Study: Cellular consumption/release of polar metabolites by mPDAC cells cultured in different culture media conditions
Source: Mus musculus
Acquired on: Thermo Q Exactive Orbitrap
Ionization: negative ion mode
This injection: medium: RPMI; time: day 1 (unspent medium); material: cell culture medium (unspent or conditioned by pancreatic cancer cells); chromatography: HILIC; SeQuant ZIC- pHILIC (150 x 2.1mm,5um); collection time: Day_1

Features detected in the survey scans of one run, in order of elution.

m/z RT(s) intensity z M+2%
81.552 434 1.7e4 - -
309.016 435 9.8e4 - -
116.072 435 7.5e4 - -
212.019 435 3.4e4 - -
553.851 435 3.3e4 - -
865.188 435 2.8e4 - -
217.036 435 2.2e4 - -
255.983 435 2.2e4 - -
245.160 435 2.1e4 - -
457.958 435 2.0e4 - -
224.289 435 2.0e4 - -
85.005 435 1.9e4 - -
250.850 435 1.9e4 - -
506.355 435 1.8e4 - -
340.991 435 1.7e4 - -
308.019 436 1.7e5 - -
303.999 436 1.4e5 - -
297.000 436 1.0e5 - -
128.044 436 5.2e4 - -
79.031 436 5.1e4 - -
133.062 436 4.7e4 - -
128.016 436 3.8e4 - -
365.138 436 3.7e4 - -
865.172 436 3.1e4 - -
108.007 436 2.6e4 - -
452.093 436 2.4e4 - -
216.297 436 2.0e4 - -
196.024 437 6.8e4 - -
201.041 437 5.0e4 - -
133.040 437 3.3e4 - -
133.030 437 3.0e4 - -
306.016 438 5.3e4 - -
304.007 438 3.7e4 - -
423.940 438 2.2e4 - -
255.883 438 2.0e4 - -
301.905 438 1.7e4 - -
256.088 440 6.0e4 - -
163.083 440 5.1e4 - -
190.956 440 4.9e4 - -
485.137 440 2.7e4 - -
138.021 440 2.6e4 - -
192.913 441 1.0e5 - -
141.987 441 4.0e4 - -
142.984 441 3.2e4 - -
248.080 441 2.0e4 - -
194.097 442 6.1e4 - -
228.971 442 5.4e4 - -
187.074 442 5.2e4 - -
128.981 442 4.2e4 - -
122.976 442 2.9e4 - -
428.841 442 2.5e4 - -
176.896 442 2.3e4 - -
93.997 442 2.1e4 - -
88.153 442 2.0e4 - -
115.004 442 2.0e4 - -
84.991 443 1.5e5 - -
112.986 443 1.3e5 - -
219.964 443 4.2e4 - -
80.975 443 2.9e4 - -
152.979 443 2.9e4 - -
244.961 443 2.6e4 - -
118.967 443 2.3e4 - -
178.967 443 2.1e4 - -
202.670 443 2.1e4 - -
93.009 444 7.5e4 - -
91.007 444 6.4e4 - -
326.911 444 3.3e4 - -
121.005 444 3.0e4 - -
88.005 446 1.5e5 - -
350.863 446 1.0e5 - -
278.932 446 5.6e4 - -
404.889 446 3.2e4 - -
320.014 446 3.1e4 - -
256.929 446 2.9e4 - -
638.066 446 2.6e4 - -
200.954 446 2.0e4 - -
296.943 446 1.9e4 - -
230.105 446 1.9e4 - -
149.048 447 1.9e5 - -
146.047 447 1.4e5 - -
144.031 447 1.1e5 - -
151.064 447 6.7e4 - -
323.015 447 5.6e4 - -
131.037 447 5.4e4 - -
220.962 447 3.1e4 - -
317.998 447 2.9e4 - -
137.992 447 2.9e4 - -
137.987 447 2.4e4 - -
126.020 447 2.2e4 - -
179.078 447 1.9e4 - -
106.004 447 1.7e4 - -
137.037 448 1.3e5 - -
273.885 448 9.9e4 - -
136.041 448 9.6e4 - -
176.004 448 7.5e4 - -
150.964 448 3.9e4 - -
159.060 448 3.7e4 - -
349.970 448 3.3e4 - -
119.036 448 2.6e4 - -
177.042 448 2.0e4 - -
277.933 448 1.9e4 - -
336.901 449 1.0e5 - -
351.863 449 3.0e4 - -
252.094 449 2.9e4 - -
179.086 449 2.5e4 - -
182.058 449 2.4e4 - -
396.868 449 2.3e4 - -
189.042 449 2.1e4 - -
391.911 449 2.0e4 - -
126.988 449 1.9e4 - -
489.070 449 1.9e4 - -
102.020 449 1.8e4 - -
298.959 450 8.9e4 - -
513.168 450 2.0e4 - -
254.884 452 1.4e5 - -
274.882 452 5.8e4 - -
362.061 452 4.3e4 - -
332.862 452 3.2e4 - -
137.941 452 2.8e4 - -
167.059 452 2.3e4 - -
376.937 452 1.9e4 - -
196.102 452 1.9e4 - -
94.977 452 1.9e4 - -
259.077 453 9.9e4 1 -
161.068 453 8.1e4 - -
135.946 453 6.5e4 - -
127.949 453 5.2e4 - -
433.044 453 4.5e4 - -
286.914 453 4.3e4 - -
330.864 453 3.3e4 - -
233.976 453 2.8e4 - -
155.948 453 2.7e4 - -
335.904 453 2.7e4 - -
173.083 453 2.5e4 - -
94.993 453 2.3e4 - -
156.067 453 2.0e4 - -
315.930 453 1.8e4 - -
440.876 453 1.7e4 - -
94.978 454 5.4e4 - -
134.974 454 3.4e4 - -
380.908 454 2.2e4 - -
104.004 454 2.1e4 - -
335.048 454 1.8e4 - -
198.956 455 1.3e5 - -
156.945 455 2.5e4 - -
450.983 455 2.0e4 - -
215.069 455 1.9e4 - -
474.846 455 1.8e4 - -
172.993 456 9.3e4 - -
346.959 456 3.9e4 - -
199.956 456 2.1e4 - -
100.005 456 1.7e4 - -
373.006 458 1.1e5 - -
263.146 458 8.0e4 - -
162.961 458 4.4e4 - -
94.989 458 3.2e4 - -
116.084 458 2.9e4 - -
270.113 458 2.7e4 - -
103.023 458 2.1e4 - -
523.380 458 1.9e4 - -
135.755 458 1.7e4 - -
166.027 459 1.6e5 - -
116.076 459 4.4e4 - -
336.010 459 3.8e4 - -
206.951 459 2.8e4 - -
126.906 459 1.9e4 - -
171.068 460 1.1e5 - -
241.106 460 5.1e4 - -
159.067 460 4.4e4 - -
105.990 460 3.8e4 - -
337.901 460 2.8e4 - -
94.972 460 1.9e4 - -
365.990 460 1.9e4 - -
136.937 460 1.8e4 - -
117.050 460 1.7e4 - -
162.044 461 1.1e5 - -
117.070 461 2.7e4 - -
215.999 461 2.3e4 - -
662.390 461 1.8e4 - -
76.971 462 2.2e5 - -
258.923 462 6.5e4 - -
368.017 462 4.5e4 - -
212.061 462 4.3e4 - -
291.038 462 3.7e4 - -
423.072 462 2.7e4 - -
145.057 462 2.7e4 - -
343.066 462 1.9e4 - -
200.056 462 1.9e4 - -
116.960 462 1.9e4 - -
423.933 462 1.7e4 - -
313.933 464 1.3e5 - -
86.000 464 4.4e4 - -
197.959 464 3.6e4 - -
292.036 464 3.3e4 - -
339.107 464 3.1e4 - -
458.063 464 3.1e4 - -
406.905 464 2.1e4 - -
662.404 464 2.0e4 - -
261.139 464 1.8e4 - -
107.935 465 2.3e4 - -
